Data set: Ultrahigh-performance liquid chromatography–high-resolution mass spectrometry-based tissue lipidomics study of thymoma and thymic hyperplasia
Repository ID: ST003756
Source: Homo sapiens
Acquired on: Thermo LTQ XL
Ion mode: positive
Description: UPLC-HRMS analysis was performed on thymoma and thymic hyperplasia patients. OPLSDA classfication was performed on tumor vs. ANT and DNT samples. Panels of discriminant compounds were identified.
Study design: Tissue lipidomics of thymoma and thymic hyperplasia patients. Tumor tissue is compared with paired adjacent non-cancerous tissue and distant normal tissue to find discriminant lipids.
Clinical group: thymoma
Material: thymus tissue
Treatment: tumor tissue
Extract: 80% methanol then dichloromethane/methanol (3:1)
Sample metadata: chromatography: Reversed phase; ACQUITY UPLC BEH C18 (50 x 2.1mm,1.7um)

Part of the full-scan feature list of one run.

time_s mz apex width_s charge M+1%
171 383.362 4.2e4 7 1 14
171 186.043 2.4e4 138 - -
172 475.355 1.6e4 9 1 24
172 800.577 1.5e4 7 1 43
173 772.546 1.5e4 9 1 50
174 142.026 6.6e4 158 - -
174 564.400 2.2e4 8 1 24
175 360.322 3.6e4 7 1 16
175 329.352 2.1e4 8 1 15
177 355.367 6.6e4 8 1 15
178 123.055 7.9e4 71 - -
178 304.299 1.9e4 12 1 16
178 798.561 1.7e4 13 1 47
179 648.637 2.4e4 7 - -
179 552.481 2.2e4 8 1 21
180 311.305 1.6e5 9 1 16
180 383.398 1.8e4 14 1 22
182 416.420 4.4e4 7 1 13
183 167.012 3.0e4 115 - -
183 560.501 2.1e4 9 1 37
184 118.086 1.5e5 10 - -
185 125.107 2.6e4 126 - -
190 115.122 3.6e4 174 - -
195 580.512 1.6e4 8 1 30
196 118.086 1.5e5 8 - -
199 116.070 5.8e4 139 - -
199 698.497 5.5e4 11 1 25
200 118.086 1.5e5 5 - -
203 104.106 7.0e4 24 - -
203 171.149 4.7e4 211 - -
203 516.424 3.2e4 10 1 23
205 118.086 1.5e5 24 - -
205 113.107 3.7e4 185 - -
205 100.111 2.3e4 145 - -
205 537.504 1.6e4 33 - -
207 117.138 6.7e4 187 - -
210 110.059 2.1e4 196 - -
210 647.509 1.5e4 10 1 38
211 111.091 3.4e4 183 - -
212 141.113 1.6e4 85 - -
213 536.502 7.1e4 30 - -
213 144.101 2.3e4 193 - -
219 650.473 3.2e4 10 1 27
219 536.486 1.7e4 10 1 27
221 673.526 3.8e4 10 1 33
225 556.528 4.6e4 10 1 28
225 592.468 1.9e4 12 1 30
227 132.101 1.6e5 12 - -
227 836.540 2.5e4 21 1 47
232 268.299 1.1e5 23 1 13
234 269.283 2.8e4 18 1 15
235 174.160 9.0e4 158 - -
235 311.330 4.6e4 21 - -
236 250.955 1.6e4 79 - -
237 132.101 1.5e5 5 - -
239 512.464 1.7e4 10 1 24
240 123.055 7.1e4 65 - -
240 726.527 2.2e4 8 1 35
241 118.086 1.5e5 22 - -
243 702.504 2.7e4 10 1 33
244 118.086 1.5e5 10 - -
246 492.460 2.7e4 9 1 19
248 324.216 2.9e4 80 - -
249 279.159 7.1e4 217 - -
249 774.561 1.6e4 14 1 34
250 116.143 3.8e4 152 - -
251 132.101 1.6e5 10 - -
251 118.086 1.4e5 9 - -
251 448.389 7.1e4 9 1 16
251 429.371 6.0e4 7 1 24
251 752.519 1.8e4 16 - -
251 383.362 1.7e4 7 1 16
252 812.542 1.0e5 11 1 32
253 330.336 3.4e4 125 - -
254 367.335 2.3e4 6 1 19
255 798.561 1.8e4 20 1 49
256 661.526 4.3e4 7 1 27
256 358.367 3.7e4 51 1 17
256 431.350 3.1e4 7 1 17
257 476.408 4.1e4 7 1 17
258 118.086 1.4e5 10 - -
258 384.346 4.9e4 86 1 16
259 184.073 1.3e5 4 - -
259 828.550 2.0e4 10 1 56
259 530.345 1.7e4 76 1 32
265 184.073 1.1e5 9 - -
265 513.520 2.1e4 11 - -
267 121.122 1.0e5 61 - -
268 118.086 1.4e5 8 - -
268 924.556 4.1e4 9 1 51
268 512.464 2.4e4 8 1 32
272 719.568 7.0e4 9 1 30
273 448.434 2.1e4 7 1 27
275 702.505 1.1e5 7 1 24
275 462.145 5.7e4 10 1 17
275 712.524 1.6e4 8 1 35
277 118.086 1.5e5 7 - -
277 184.073 1.2e5 14 - -
278 436.341 9.4e4 36 1 16
279 429.404 9.4e4 38 - -
280 728.520 5.5e4 19 1 37
283 838.558 9.7e4 14 1 40
284 132.101 1.5e5 14 - -
284 814.558 1.4e5 9 1 31
284 118.086 1.4e5 19 - -
284 900.558 1.1e5 7 1 36
284 430.406 1.5e4 73 - -
287 778.536 6.5e4 11 1 41
288 516.424 1.3e5 8 1 23
288 726.528 3.5e4 9 1 48
290 132.101 1.4e5 8 - -
290 870.597 2.9e4 8 1 48
294 132.101 1.4e5 3 - -
294 428.363 4.2e4 8 1 13
295 548.517 4.1e4 7 1 29
296 482.454 1.5e4 8 1 27
297 121.122 9.4e4 14 - -
297 675.518 3.4e4 9 - -
297 876.556 2.9e4 11 1 59
297 675.508 2.0e4 12 1 37
298 812.540 2.3e4 10 1 44
298 745.503 2.3e4 8 1 34
299 697.522 3.2e4 8 1 28
300 676.569 1.7e4 10 1 20
301 686.554 7.2e4 7 1 33
301 658.524 4.3e4 7 1 27
301 864.571 1.6e4 21 1 58
302 574.532 1.8e4 8 1 47
303 132.101 1.6e5 22 - -
303 926.571 1.6e4 10 1 49
304 508.470 3.6e4 7 1 25
306 840.572 7.5e4 14 1 41
306 584.559 2.6e4 8 1 36
308 723.538 2.1e4 10 1 37
310 728.521 1.2e5 9 1 31
310 812.519 1.5e4 9 1 45
311 121.122 1.1e5 14 - -
311 814.557 6.1e4 13 1 44
311 702.544 1.7e4 9 - -
312 830.529 1.5e4 10 1 83
313 594.484 2.4e4 10 1 33
314 795.563 1.4e5 10 1 33
315 800.577 1.5e4 10 1 46
317 103.111 2.3e4 66 - -
317 764.542 2.2e4 10 1 41
319 132.101 1.5e5 11 - -
320 860.563 3.3e4 9 1 49
321 900.557 9.1e4 7 1 38
321 805.554 2.2e4 12 - -
323 1170.743 5.3e4 6 1 74
323 774.563 2.5e4 10 1 46
323 742.535 2.4e4 11 1 40
323 780.590 2.3e4 17 1 35
324 445.366 6.4e4 17 1 19
324 429.371 2.1e4 20 - -
324 730.498 1.6e4 9 - -
325 145.169 8.1e4 206 1 5
326 118.086 1.5e5 66 - -
326 184.073 9.1e4 45 - -
326 324.216 2.9e4 6 1 13
326 780.581 2.8e4 15 1 54
326 780.521 2.4e4 17 1 52
326 826.592 1.8e4 9 1 40
327 731.522 2.1e4 9 - -
328 672.539 2.6e4 6 1 37
329 792.552 4.1e4 7 1 55
329 196.741 2.0e4 8 - -
329 694.521 1.6e4 8 - -
329 122.080 4.5e4 15 - -
330 808.608 3.2e4 13 - -
330 148.060 3.1e4 11 - -
330 196.739 2.6e4 3 - -
330 198.631 2.0e4 16 - -
331 788.523 1.7e5 12 1 45
331 806.457 7.0e4 8 1 55
331 756.503 2.8e4 15 - -
331 807.688 2.5e4 10 - -
331 1175.698 2.4e4 13 1 68
331 806.384 1.9e4 13 1 59
332 806.480 5.6e4 12 - -
332 806.428 3.1e4 14 3 105
332 806.296 2.2e4 8 2 129
332 806.870 2.1e4 5 1 50
332 756.451 1.7e4 13 - -
332 756.641 1.7e4 15 1 61
332 806.837 1.6e4 11 - -
333 677.558 1.5e5 7 1 31
333 201.770 2.8e4 9 - -
333 273.493 2.7e4 8 - -
333 201.895 2.5e4 13 - -
333 757.535 2.4e4 7 - -
333 757.608 1.6e4 11 - -
334 201.645 5.5e4 12 2 18
334 809.596 3.9e4 12 1 42
334 806.324 3.4e4 8 3 210
334 196.746 3.3e4 9 - -
334 806.348 3.1e4 7 3 162
334 806.907 2.5e4 9 2 80
334 807.438 2.4e4 11 - -
334 806.855 2.4e4 8 2 85
